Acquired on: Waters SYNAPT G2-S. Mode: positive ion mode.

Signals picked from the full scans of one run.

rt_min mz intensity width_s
6.36 131.950 2.7e2 7
6.36 117.934 2.0e2 25
6.36 125.987 1.8e2 9
6.36 275.889 1.6e2 11
6.36 214.114 1.5e2 24
6.36 233.070 1.5e2 10
6.36 217.860 1.2e2 15
6.37 127.979 2.7e2 6
6.37 428.032 1.8e2 7
6.37 258.885 1.7e2 22
6.37 144.982 1.0e2 7
6.39 393.206 3.5e2 11
6.39 145.035 1.9e2 13
6.39 130.008 1.0e2 20
6.41 277.097 2.0e2 12
6.41 392.812 1.4e2 7
6.42 171.098 3.2e2 15
6.42 236.939 3.2e2 4
6.42 170.978 1.8e2 7
6.42 138.971 1.6e2 13
6.44 257.099 2.4e2 17
6.44 140.069 1.8e2 24
6.44 411.014 1.6e2 6
6.44 388.248 1.5e2 7
6.44 97.990 1.1e2 7
6.45 184.884 4.0e2 16
6.45 156.889 1.2e2 8
6.45 223.908 1.2e2 7
6.47 171.100 4.1e2 8
6.47 194.117 2.9e2 28
6.47 348.068 2.6e2 12
6.47 171.147 1.9e2 8
6.47 185.889 1.1e2 11
6.47 172.111 9.4e1 9
6.47 317.853 8.5e1 7
6.48 89.940 3.3e2 10
6.48 103.956 2.8e2 20
6.48 171.150 2.6e2 20
6.48 261.905 1.1e2 15
6.48 124.964 1.0e2 21
6.52 371.223 2.5e2 10
6.52 183.113 1.9e2 16
6.52 116.975 1.8e2 25
6.54 156.041 2.7e2 20
6.54 410.021 1.7e2 10
6.54 141.935 1.2e2 7
6.54 309.935 1.0e2 9
6.55 277.093 4.2e2 20
6.55 199.150 2.1e2 9
6.55 432.274 2.1e2 9
6.55 156.079 1.7e2 6
6.55 166.957 1.4e2 8
6.55 231.118 1.2e2 10
6.55 170.095 1.2e2 16
6.57 191.940 4.2e2 16
6.57 218.867 2.2e2 13
6.57 251.125 1.4e2 22
6.57 245.891 1.3e2 10
6.57 117.960 1.1e2 6
6.57 234.864 9.4e1 8
6.58 415.250 3.4e2 7
6.58 241.883 2.7e2 9
6.58 167.916 2.2e2 23
6.58 193.929 2.1e2 16
6.58 161.011 1.9e2 15
6.58 55.934 1.1e2 11
6.58 88.981 1.1e2 12
6.60 208.942 2.9e2 11
6.60 231.089 2.5e2 9
6.60 131.929 1.6e2 23
6.60 217.857 1.5e2 10
6.60 222.960 1.4e2 7
6.60 140.993 1.3e2 9
6.62 279.862 2.6e2 16
6.62 371.035 2.3e2 14
6.63 137.963 3.5e2 11
6.63 99.969 2.9e2 23
6.63 150.127 2.2e2 15
6.63 138.992 1.5e2 8
6.64 247.892 3.2e2 7
6.64 231.099 2.1e2 28
6.64 140.968 1.7e2 7
6.64 99.512 1.6e2 7
6.66 173.080 2.7e2 4
6.66 194.939 1.3e2 5
6.68 214.913 1.5e2 10
6.68 222.957 1.5e2 18
6.68 163.038 1.2e2 16
6.68 199.180 8.9e1 8
6.70 268.908 3.3e2 12
6.70 432.278 2.8e2 18
6.73 173.078 3.6e2 7
6.73 114.963 2.0e2 22
6.73 102.954 1.4e2 11
6.75 437.234 3.6e2 14
6.75 97.962 3.0e2 10
6.75 459.278 2.6e2 6
6.75 158.961 2.0e2 10
6.75 290.857 1.8e2 23
6.76 125.986 3.0e2 10
6.76 261.130 1.8e2 12
6.76 138.971 1.3e2 10
6.78 476.303 4.3e2 8
6.78 179.917 1.9e2 8
6.78 223.905 1.8e2 20
6.78 688.154 1.2e2 15
6.79 413.263 2.3e2 24
6.79 392.813 1.9e2 6
6.79 82.014 1.0e2 11
6.80 219.897 1.9e2 12
6.80 411.020 1.5e2 10
6.82 192.945 4.0e2 6
6.82 262.856 1.7e2 31
6.83 151.922 4.1e2 4
6.84 158.096 3.1e2 3
6.84 138.988 3.1e2 6
6.84 533.963 3.0e2 7
6.84 301.074 2.9e2 30
6.84 640.357 2.0e2 7
6.84 140.962 1.8e2 12
6.86 95.973 1.7e2 41
6.87 157.083 3.6e2 11
6.88 230.890 3.6e2 10
6.88 114.971 2.8e2 13
6.88 115.963 2.5e2 13
6.88 136.931 3.4e2 2
6.88 241.883 2.2e2 11
6.88 130.009 1.7e2 13
6.89 409.019 2.7e2 7
6.89 171.149 2.6e2 12
6.89 533.797 2.0e2 2
6.90 199.094 4.3e2 12
6.90 183.112 3.3e2 7
6.90 639.957 1.9e2 5
6.91 161.012 2.5e2 11
6.94 520.331 3.4e2 8
6.94 247.890 1.8e2 8
6.95 214.916 3.0e2 16
6.96 231.120 2.0e2 4
6.96 143.959 1.9e2 26
6.97 89.940 4.0e2 15
6.97 167.916 2.0e2 6
6.98 158.961 2.4e2 8
6.99 141.983 2.8e2 8
7.01 678.343 2.2e2 7
7.03 104.008 4.7e2 23
7.03 371.035 3.2e2 6
7.04 125.986 2.7e2 11
7.07 184.884 4.2e2 24
7.08 102.013 3.3e2 14
7.09 94.966 4.1e2 10
7.17 136.062 4.6e2 12
11.15 541.266 4.1e2 22
11.37 551.499 4.3e2 10
11.63 322.180 4.8e2 26
11.63 517.384 3.8e2 21
11.65 824.323 4.6e2 18
11.68 495.227 3.7e2 46
11.73 643.309 3.4e2 16
11.73 245.879 3.2e2 14
11.76 507.183 4.0e2 24
11.80 358.199 3.9e2 30
11.80 78.999 3.6e2 37
11.80 215.888 3.4e2 16
11.80 109.101 2.9e2 34
11.80 335.218 2.5e2 17
11.83 479.269 4.7e2 54
11.83 219.173 4.4e2 38
11.83 937.561 4.0e2 11
11.83 524.358 3.3e2 22
11.83 978.387 2.8e2 25
11.86 118.065 4.3e2 37
11.86 495.240 3.5e2 20
11.86 377.206 3.2e2 17
11.86 962.403 3.1e2 21
11.86 405.260 2.2e2 24
11.92 561.227 4.8e2 22
11.92 263.197 3.6e2 13
11.92 182.962 3.5e2 30
11.92 273.164 2.9e2 31
11.92 125.107 1.9e2 19
11.95 841.591 4.1e2 25
11.95 397.267 2.4e2 18
11.95 203.105 1.8e2 9
12.05 719.522 4.3e2 18
12.05 251.162 3.5e2 22
12.05 808.504 3.2e2 17
12.05 604.534 2.5e2 22
12.08 841.579 4.2e2 17
12.08 552.494 3.1e2 15
12.08 107.085 2.4e2 17
12.14 121.028 4.6e2 26
12.14 577.198 3.8e2 29
12.14 591.493 3.6e2 19
12.14 332.329 2.9e2 49
12.14 134.070 2.2e2 20
12.17 126.102 3.1e2 19
12.17 591.349 2.5e2 11
12.20 255.172 4.0e2 23
12.20 277.214 3.7e2 37
